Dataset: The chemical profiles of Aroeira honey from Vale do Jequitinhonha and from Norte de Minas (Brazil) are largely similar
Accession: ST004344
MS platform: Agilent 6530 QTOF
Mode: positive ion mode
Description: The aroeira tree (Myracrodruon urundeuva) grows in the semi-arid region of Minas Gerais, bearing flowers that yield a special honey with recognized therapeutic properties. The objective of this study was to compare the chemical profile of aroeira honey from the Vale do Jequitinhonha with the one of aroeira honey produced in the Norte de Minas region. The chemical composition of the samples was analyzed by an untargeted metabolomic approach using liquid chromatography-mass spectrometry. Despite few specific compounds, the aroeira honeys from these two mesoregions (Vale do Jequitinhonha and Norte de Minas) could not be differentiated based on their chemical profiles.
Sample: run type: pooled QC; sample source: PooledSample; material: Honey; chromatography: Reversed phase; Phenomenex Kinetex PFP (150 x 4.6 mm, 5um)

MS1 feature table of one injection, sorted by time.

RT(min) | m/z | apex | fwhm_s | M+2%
3.81 | 136.062 | 1.1e3 | 15 | -
3.82 | 122.057 | 1.4e3 | 7 | -
3.82 | 297.240 | 2.0e3 | 8 | -
3.82 | 109.944 | 1.6e3 | 5 | -
3.82 | 149.064 | 1.6e3 | 7 | -
3.83 | 122.097 | 2.7e3 | 15 | -
3.83 | 116.071 | 2.0e3 | 14 | -
3.83 | 126.968 | 1.1e3 | 7 | -
3.83 | 273.185 | 1.1e3 | 6 | -
3.85 | 167.036 | 1.1e3 | 3 | -
3.86 | 329.172 | 1.4e3 | 16 | -
3.88 | 234.908 | 1.1e3 | 10 | -
3.89 | 217.109 | 1.2e3 | 8 | -
3.90 | 152.070 | 1.6e3 | 12 | -
3.90 | 122.949 | 1.4e3 | 6 | -
3.90 | 198.933 | 1.1e3 | 4 | -
3.90 | 167.032 | 1.1e3 | 9 | -
3.92 | 122.969 | 1.2e3 | 6 | -
3.93 | 113.035 | 3.3e3 | 8 | -
3.93 | 391.285 | 2.1e3 | 82 | -
3.94 | 339.127 | 4.4e3 | 18 | -
3.94 | 130.051 | 3.9e3 | 7 | -
3.94 | 168.954 | 1.2e3 | 10 | -
3.94 | 312.132 | 1.1e3 | 4 | -
3.98 | 204.058 | 1.4e3 | 11 | -
3.98 | 241.945 | 2.3e3 | 48 | -
3.98 | 142.948 | 1.5e3 | 22 | -
3.98 | 112.956 | 1.2e3 | 24 | -
4.00 | 137.046 | 3.9e3 | 7 | -
4.00 | 218.931 | 1.3e3 | 13 | -
4.03 | 152.981 | 1.4e3 | 26 | -
4.04 | 102.945 | 1.3e3 | 17 | -
4.04 | 122.056 | 1.2e3 | 8 | -
4.04 | 110.008 | 1.4e3 | 8 | -
4.05 | 166.959 | 2.1e3 | 59 | -
4.06 | 261.132 | 1.1e3 | 17 | -
4.07 | 104.009 | 1.7e3 | 21 | -
4.07 | 140.986 | 1.2e3 | 10 | -
4.08 | 150.113 | 1.8e3 | 17 | -
4.08 | 279.160 | 1.6e3 | 30 | -
4.08 | 193.930 | 1.6e3 | 46 | -
4.10 | 102.128 | 1.3e3 | 20 | -
4.10 | 114.949 | 1.2e3 | 7 | -
4.10 | 161.058 | 1.2e3 | 3 | -
4.11 | 113.060 | 1.1e3 | 18 | -
4.12 | 114.066 | 2.1e3 | 30 | -
4.13 | 175.920 | 1.8e3 | 128 | -
4.13 | 445.797 | 1.7e3 | 25 | -
4.14 | 167.034 | 1.3e3 | 8 | -
4.14 | 126.968 | 1.1e3 | 24 | -
4.15 | 204.055 | 1.4e3 | 12 | -
4.15 | 111.046 | 1.2e3 | 3 | -
4.15 | 273.184 | 1.1e3 | 10 | -
4.15 | 315.158 | 1.3e3 | 6 | -
4.15 | 407.116 | 1.3e3 | 11 | -
4.16 | 161.063 | 1.2e3 | 5 | -
4.17 | 141.004 | 1.5e3 | 7 | -
4.17 | 216.123 | 1.5e3 | 25 | -
4.17 | 187.016 | 1.3e3 | 2 | -
4.19 | 267.059 | 1.4e3 | 6 | -
4.20 | 113.035 | 3.9e3 | 6 | -
4.20 | 138.964 | 3.4e3 | 68 | -
4.20 | 337.044 | 1.3e3 | 7 | -
4.20 | 207.032 | 1.1e3 | 18 | -
4.21 | 344.132 | 1.2e3 | 7 | -
4.22 | 156.981 | 3.7e3 | 8 | -
4.22 | 218.932 | 1.3e3 | 4 | -
4.22 | 188.998 | 1.1e3 | 7 | -
4.24 | 240.943 | 2.8e3 | 151 | -
4.24 | 110.070 | 1.8e3 | 19 | -
4.24 | 329.174 | 1.6e3 | 10 | -
4.24 | 142.993 | 1.4e3 | 7 | -
4.24 | 124.039 | 1.3e3 | 22 | -
4.24 | 315.157 | 1.2e3 | 12 | -
4.25 | 254.956 | 1.2e3 | 10 | -
4.25 | 254.959 | 1.1e3 | 4 | -
4.25 | 441.801 | 1.1e3 | 21 | -
4.26 | 122.057 | 1.1e3 | 10 | -
4.28 | 273.095 | 2.6e3 | 18 | -
4.28 | 113.964 | 2.2e3 | 14 | -
4.28 | 344.136 | 1.2e3 | 4 | -
4.30 | 279.159 | 1.6e3 | 17 | -
4.30 | 111.047 | 1.3e3 | 6 | -
4.30 | 123.049 | 1.2e3 | 4 | -
4.31 | 265.024 | 1.5e3 | 50 | -
4.31 | 180.975 | 1.2e3 | 21 | -
4.31 | 114.949 | 1.1e3 | 3 | -
4.32 | 133.928 | 1.6e3 | 11 | -
4.33 | 312.231 | 1.2e3 | 7 | -
4.37 | 170.995 | 1.3e3 | 11 | -
4.39 | 110.072 | 1.4e3 | 4 | -
4.41 | 106.973 | 1.5e3 | 2 | -
4.42 | 152.980 | 1.3e3 | 10 | -
4.42 | 338.345 | 1.1e3 | 9 | -
4.43 | 308.116 | 1.2e3 | 10 | -
4.46 | 196.954 | 1.1e3 | 15 | -
4.47 | 120.954 | 3.4e3 | 54 | -
4.47 | 167.035 | 1.3e3 | 15 | -
4.47 | 106.972 | 1.2e3 | 10 | -
4.47 | 255.266 | 1.2e3 | 4 | -
4.48 | 297.242 | 1.2e3 | 11 | -
4.48 | 112.998 | 1.1e3 | 27 | -
4.49 | 273.098 | 1.6e3 | 5 | -
4.49 | 329.086 | 1.2e3 | 10 | -
4.50 | 159.068 | 1.1e3 | 11 | -
4.52 | 102.944 | 1.5e3 | 27 | -
4.52 | 126.056 | 1.2e3 | 6 | -
4.52 | 218.930 | 1.4e3 | 4 | -
4.53 | 141.960 | 1.5e3 | 5 | -
4.53 | 116.932 | 1.1e3 | 14 | -
4.56 | 161.063 | 1.4e3 | 9 | -
4.57 | 244.942 | 1.9e3 | 134 | -
4.57 | 204.057 | 1.4e3 | 8 | -
4.58 | 198.931 | 1.4e3 | 16 | -
4.59 | 109.102 | 1.2e3 | 5 | -
4.61 | 157.009 | 1.2e3 | 12 | -
4.63 | 382.148 | 2.2e3 | 65 | -
4.64 | 122.948 | 1.2e3 | 11 | -
4.65 | 309.125 | 1.2e3 | 10 | -
4.65 | 236.148 | 1.1e3 | 9 | -
4.67 | 161.061 | 1.2e3 | 8 | -
4.68 | 110.072 | 1.2e3 | 4 | -
4.69 | 119.036 | 1.7e3 | 6 | -
4.69 | 120.907 | 1.5e3 | 8 | -
4.70 | 244.941 | 2.1e3 | 4 | -
4.70 | 121.029 | 1.8e3 | 20 | -
4.70 | 170.997 | 1.4e3 | 8 | -
4.73 | 414.270 | 1.2e3 | 34 | -
4.74 | 107.050 | 1.1e3 | 3 | -
4.75 | 297.242 | 1.3e3 | 18 | -
4.76 | 154.976 | 1.1e3 | 12 | -
4.78 | 234.908 | 1.2e3 | 37 | -
4.79 | 123.047 | 1.4e3 | 4 | -
4.79 | 311.138 | 1.1e3 | 21 | -
4.79 | 236.151 | 1.1e3 | 5 | -
4.79 | 346.140 | 1.3e3 | 9 | -
4.79 | 441.803 | 1.2e3 | 29 | -
4.80 | 309.122 | 1.8e3 | 42 | -
4.80 | 265.021 | 1.2e3 | 6 | -
4.80 | 111.045 | 1.1e3 | 10 | -
4.81 | 124.963 | 1.1e3 | 7 | -
4.81 | 188.880 | 1.1e3 | 9 | -
4.82 | 134.893 | 2.3e3 | 24 | -
4.83 | 365.105 | 1.5e3 | 3 | -
4.84 | 280.118 | 2.6e3 | 19 | -
4.84 | 144.102 | 1.7e3 | 35 | -
4.84 | 207.032 | 1.3e3 | 24 | -
4.84 | 148.040 | 1.1e3 | 5 | -
4.85 | 116.933 | 1.2e3 | 7 | -
4.85 | 150.111 | 1.1e3 | 5 | -
4.86 | 298.129 | 2.2e3 | 12 | -
4.86 | 110.009 | 1.2e3 | 29 | -
4.87 | 275.111 | 1.4e3 | 9 | -
4.87 | 219.076 | 1.1e3 | 6 | -
4.88 | 193.930 | 2.0e3 | 21 | -
4.89 | 142.122 | 1.2e3 | 7 | -
4.90 | 237.087 | 4.3e3 | 8 | -
4.90 | 236.149 | 1.3e3 | 20 | -
4.90 | 140.956 | 2.4e3 | 31 | -
4.90 | 126.968 | 1.5e3 | 22 | -
4.90 | 128.050 | 1.2e3 | 9 | -
4.90 | 329.173 | 1.1e3 | 26 | -
4.90 | 105.035 | 1.1e3 | 32 | -
4.92 | 328.129 | 2.3e3 | 21 | -
4.92 | 148.043 | 1.3e3 | 4 | -
4.92 | 142.125 | 1.1e3 | 11 | -
4.93 | 308.113 | 3.9e3 | 23 | -
4.93 | 109.943 | 1.8e3 | 6 | -
4.93 | 100.956 | 1.7e3 | 30 | -
4.94 | 345.138 | 4.8e3 | 25 | -
4.94 | 110.956 | 1.1e3 | 19 | -
4.95 | 318.001 | 1.5e3 | 5 | -
4.95 | 167.033 | 1.3e3 | 7 | -
4.96 | 367.118 | 1.2e3 | 13 | -
4.96 | 196.951 | 1.1e3 | 30 | -
4.97 | 128.071 | 2.2e3 | 9 | -
4.97 | 152.981 | 1.5e3 | 8 | -
4.98 | 132.102 | 3.9e3 | 11 | -
4.98 | 109.065 | 2.2e3 | 9 | -
4.98 | 425.193 | 1.3e3 | 5 | -
5.00 | 125.928 | 1.4e3 | 3 | -
5.01 | 279.157 | 1.4e3 | 7 | -
5.01 | 108.081 | 1.3e3 | 7 | -
5.01 | 282.134 | 3.9e3 | 28 | -
5.01 | 365.106 | 2.6e3 | 10 | -
5.01 | 220.028 | 1.7e3 | 7 | -
5.01 | 318.005 | 1.5e3 | 7 | -
5.01 | 226.045 | 1.5e3 | 5 | -
5.01 | 330.089 | 1.4e3 | 10 | -
5.02 | 137.060 | 4.3e3 | 9 | -
5.02 | 107.050 | 3.1e3 | 10 | -
5.02 | 118.065 | 3.1e3 | 9 | -
5.02 | 361.111 | 1.2e3 | 13 | -
5.03 | 366.117 | 3.8e3 | 21 | -
5.03 | 300.145 | 2.9e3 | 27 | -
5.03 | 122.025 | 2.1e3 | 6 | -
5.03 | 103.055 | 1.9e3 | 10 | -
5.04 | 204.062 | 1.4e3 | 7 | -
5.04 | 122.067 | 1.2e3 | 19 | -
5.04 | 346.141 | 1.1e3 | 11 | -
5.05 | 140.958 | 2.1e3 | 4 | -
5.05 | 143.034 | 2.1e3 | 23 | -
5.05 | 218.932 | 1.5e3 | 25 | -
5.05 | 116.931 | 1.2e3 | 25 | -
5.05 | 271.980 | 1.1e3 | 4 | -
5.05 | 250.163 | 1.1e3 | 10 | -
5.06 | 110.070 | 1.3e3 | 13 | -
5.06 | 297.238 | 1.1e3 | 10 | -
5.07 | 114.066 | 1.7e3 | 19 | -
5.07 | 216.940 | 1.2e3 | 4 | -
5.07 | 174.124 | 1.1e3 | 15 | -
5.08 | 276.194 | 2.1e3 | 2 | -
5.08 | 280.118 | 1.8e3 | 9 | -
5.08 | 441.802 | 1.3e3 | 29 | -
5.08 | 314.092 | 1.1e3 | 6 | -
5.10 | 273.095 | 4.2e3 | 12 | -
5.10 | 248.149 | 2.5e3 | 22 | -
5.11 | 106.973 | 1.1e3 | 17 | -
5.12 | 232.153 | 2.5e3 | 7 | -
5.12 | 132.004 | 1.1e3 | 30 | -
5.12 | 111.047 | 1.1e3 | 3 | -
5.12 | 161.064 | 1.7e3 | 33 | -
5.13 | 229.155 | 4.5e3 | 62 | -
5.13 | 140.956 | 2.1e3 | 62 | -
5.14 | 166.958 | 1.4e3 | 6 | -
5.14 | 312.233 | 1.2e3 | 26 | -
5.15 | 230.140 | 4.5e3 | 36 | -
5.16 | 316.137 | 2.7e3 | 20 | -
5.16 | 295.159 | 2.5e3 | 33 | -
5.16 | 279.159 | 1.3e3 | 28 | -
5.16 | 441.799 | 1.2e3 | 7 | -
5.17 | 152.983 | 1.2e3 | 4 | -
5.17 | 127.073 | 1.1e3 | 15 | -
5.17 | 234.148 | 2.6e3 | 36 | -
5.17 | 166.960 | 2.0e3 | 10 | -
5.18 | 365.107 | 1.8e3 | 10 | -
5.19 | 233.136 | 1.2e3 | 15 | -
5.20 | 258.134 | 4.6e3 | 24 | -
5.20 | 121.029 | 2.1e3 | 12 | -
5.21 | 122.056 | 1.2e3 | 12 | -
5.23 | 265.027 | 1.4e3 | 7 | -
5.23 | 315.158 | 1.3e3 | 14 | -
5.23 | 152.904 | 3.2e3 | 162 | -
5.24 | 506.187 | 3.8e3 | 12 | -
5.25 | 300.142 | 1.7e3 | 3 | -
5.25 | 189.067 | 1.3e3 | 7 | -
5.25 | 125.023 | 1.2e3 | 17 | -
5.26 | 161.065 | 1.9e3 | 10 | -
5.26 | 154.976 | 1.1e3 | 28 | -
5.27 | 218.931 | 1.5e3 | 6 | -
5.27 | 311.142 | 1.1e3 | 4 | -
5.28 | 286.092 | 1.1e3 | 9 | -
5.28 | 287.111 | 2.7e3 | 17 | -
5.28 | 128.951 | 2.5e3 | 40 | -
5.29 | 311.076 | 1.4e3 | 4 | -
5.31 | 166.959 | 1.7e3 | 35 | -
5.32 | 150.090 | 2.3e3 | 7 | -
5.32 | 130.065 | 1.6e3 | 6 | -
5.32 | 203.082 | 1.5e3 | 6 | -
5.32 | 309.124 | 1.1e3 | 6 | -
5.33 | 175.087 | 2.0e3 | 6 | -
5.33 | 296.115 | 1.6e3 | 6 | -
5.33 | 207.031 | 1.3e3 | 8 | -
5.33 | 234.911 | 1.1e3 | 4 | -
5.34 | 158.060 | 1.5e3 | 6 | -
5.34 | 120.908 | 1.2e3 | 24 | -
5.35 | 297.240 | 1.4e3 | 24 | -
5.35 | 132.045 | 1.1e3 | 6 | -
5.36 | 234.904 | 1.1e3 | 3 | -
5.37 | 170.995 | 1.1e3 | 23 | -
5.38 | 265.024 | 1.2e3 | 5 | -
5.38 | 315.160 | 1.1e3 | 6 | -
5.38 | 122.055 | 1.1e3 | 15 | -
5.39 | 181.097 | 2.3e3 | 8 | -
5.39 | 391.285 | 1.4e3 | 16 | -
5.39 | 104.009 | 1.3e3 | 12 | -
5.39 | 124.040 | 1.3e3 | 13 | -
5.40 | 141.002 | 2.5e3 | 126 | -
5.40 | 121.029 | 2.1e3 | 8 | -
5.42 | 241.155 | 3.1e3 | 27 | -
5.42 | 166.960 | 1.5e3 | 5 | -
5.42 | 148.040 | 1.1e3 | 11 | -
5.43 | 105.034 | 1.3e3 | 16 | -
5.43 | 311.138 | 1.2e3 | 12 | -
5.44 | 178.097 | 2.2e3 | 4 | -
5.44 | 329.172 | 1.4e3 | 30 | -
5.44 | 259.068 | 1.2e3 | 5 | -
5.44 | 124.964 | 1.1e3 | 10 | -
5.45 | 237.088 | 4.0e3 | 6 | -
5.45 | 128.049 | 2.0e3 | 5 | -
5.45 | 312.235 | 1.1e3 | 5 | -
5.46 | 150.112 | 2.0e3 | 23 | -
5.47 | 182.997 | 1.8e3 | 5 | -
5.47 | 110.955 | 1.1e3 | 9 | -
5.48 | 236.151 | 1.3e3 | 3 | -
5.50 | 122.968 | 1.9e3 | 31 | -
5.50 | 340.136 | 1.4e3 | 8 | -
5.50 | 141.959 | 1.2e3 | 37 | -
5.50 | 312.144 | 2.4e3 | 9 | -
5.51 | 116.931 | 1.4e3 | 24 | -
5.52 | 438.197 | 1.4e3 | 18 | -
5.52 | 331.101 | 1.3e3 | 5 | -
5.52 | 124.038 | 1.2e3 | 6 | -
5.53 | 100.957 | 1.7e3 | 17 | -
5.53 | 149.059 | 1.5e3 | 6 | -
5.53 | 311.137 | 1.2e3 | 9 | -
5.54 | 456.208 | 3.1e3 | 20 | -
5.54 | 299.115 | 1.1e3 | 3 | -
5.55 | 161.061 | 1.5e3 | 5 | -
5.55 | 291.069 | 1.9e3 | 4 | -
5.56 | 306.134 | 3.5e3 | 5 | -
5.56 | 159.028 | 1.3e3 | 4 | -
5.56 | 263.102 | 1.2e3 | 9 | -
5.57 | 114.066 | 1.4e3 | 19 | -
5.57 | 320.120 | 1.3e3 | 7 | -
5.58 | 221.091 | 1.2e3 | 8 | -
5.59 | 405.128 | 1.5e3 | 8 | -
5.59 | 294.155 | 1.3e3 | 5 | -
5.60 | 170.998 | 1.3e3 | 5 | -
5.60 | 223.064 | 1.1e3 | 14 | -
5.61 | 126.968 | 1.5e3 | 4 | -
5.61 | 309.124 | 1.5e3 | 16 | -
5.61 | 161.060 | 1.3e3 | 41 | -
5.62 | 170.081 | 1.5e3 | 5 | -
5.62 | 265.023 | 1.5e3 | 35 | -
5.62 | 279.159 | 1.3e3 | 17 | -
5.63 | 311.144 | 1.1e3 | 5 | -
5.64 | 162.103 | 4.6e3 | 4 | -
5.64 | 103.055 | 2.0e3 | 4 | -
5.64 | 152.106 | 1.2e3 | 5 | -
5.65 | 144.066 | 2.2e3 | 5 | -
5.65 | 244.942 | 2.1e3 | 36 | -
5.65 | 316.995 | 1.6e3 | 28 | -
5.65 | 170.995 | 1.4e3 | 10 | -
5.65 | 441.801 | 1.2e3 | 41 | -
5.65 | 207.032 | 1.2e3 | 29 | -
5.66 | 140.955 | 1.8e3 | 3 | -
5.66 | 137.964 | 1.2e3 | 5 | -
5.66 | 118.065 | 1.5e3 | 6 | -
5.67 | 241.155 | 1.9e3 | 15 | -
5.67 | 180.102 | 1.1e3 | 6 | -
5.68 | 340.140 | 1.4e3 | 11 | -
5.70 | 102.128 | 2.7e3 | 26 | -
5.71 | 229.058 | 3.5e3 | 4 | -
5.71 | 320.113 | 2.9e3 | 6 | -
5.71 | 252.122 | 1.3e3 | 11 | -
5.71 | 329.171 | 1.2e3 | 5 | -
5.72 | 313.090 | 1.7e3 | 4 | -
5.72 | 234.912 | 1.2e3 | 5 | -
5.73 | 130.065 | 1.7e3 | 8 | -
5.77 | 270.134 | 2.1e3 | 5 | -
5.77 | 154.976 | 1.2e3 | 24 | -
5.77 | 149.065 | 1.1e3 | 4 | -
5.77 | 365.104 | 1.6e3 | 4 | -
5.78 | 478.388 | 1.8e3 | 5 | -
5.79 | 234.154 | 2.4e3 | 4 | -
5.80 | 121.029 | 2.4e3 | 13 | -
5.80 | 176.090 | 1.5e3 | 4 | -
5.81 | 180.976 | 1.3e3 | 7 | -
5.81 | 311.140 | 1.1e3 | 12 | -
5.82 | 391.285 | 1.4e3 | 21 | -
5.82 | 133.065 | 1.1e3 | 7 | -
5.83 | 135.044 | 1.9e3 | 6 | -
5.83 | 110.069 | 1.4e3 | 24 | -
5.83 | 365.110 | 1.3e3 | 5 | -
5.85 | 241.944 | 2.6e3 | 95 | -
5.85 | 241.108 | 1.1e3 | 6 | -
5.86 | 299.113 | 1.3e3 | 4 | -
5.86 | 188.881 | 1.1e3 | 3 | -
5.87 | 140.071 | 4.6e3 | 5 | -
5.87 | 290.114 | 1.7e3 | 5 | -
5.87 | 254.140 | 1.2e3 | 6 | -
5.87 | 124.040 | 2.1e3 | 13 | -
5.87 | 309.122 | 1.4e3 | 22 | -
5.87 | 124.965 | 1.1e3 | 7 | -
5.88 | 311.134 | 1.1e3 | 8 | -
5.89 | 122.966 | 1.5e3 | 7 | -
5.90 | 262.108 | 1.2e3 | 3 | -
5.90 | 216.123 | 1.1e3 | 14 | -
5.91 | 322.128 | 3.9e3 | 5 | -
5.91 | 154.974 | 1.1e3 | 7 | -
5.91 | 114.066 | 1.1e3 | 30 | -
5.92 | 116.931 | 1.5e3 | 8 | -
5.93 | 382.148 | 2.1e3 | 42 | -
5.93 | 152.980 | 2.0e3 | 24 | -
5.93 | 110.011 | 1.5e3 | 5 | -
5.93 | 339.154 | 2.6e3 | 5 | -
5.93 | 166.961 | 1.8e3 | 4 | -
5.93 | 112.956 | 1.7e3 | 25 | -
5.93 | 263.093 | 1.5e3 | 4 | -
5.93 | 279.158 | 1.3e3 | 13 | -
5.94 | 160.076 | 4.1e3 | 5 | -
5.94 | 265.026 | 1.7e3 | 6 | -
5.94 | 543.183 | 1.6e3 | 5 | -
5.94 | 132.044 | 1.3e3 | 3 | -
5.95 | 180.103 | 1.2e3 | 3 | -
5.97 | 224.129 | 4.4e3 | 5 | -
5.97 | 383.146 | 3.1e3 | 6 | -
5.97 | 165.054 | 1.9e3 | 5 | -
5.97 | 315.158 | 1.4e3 | 16 | -
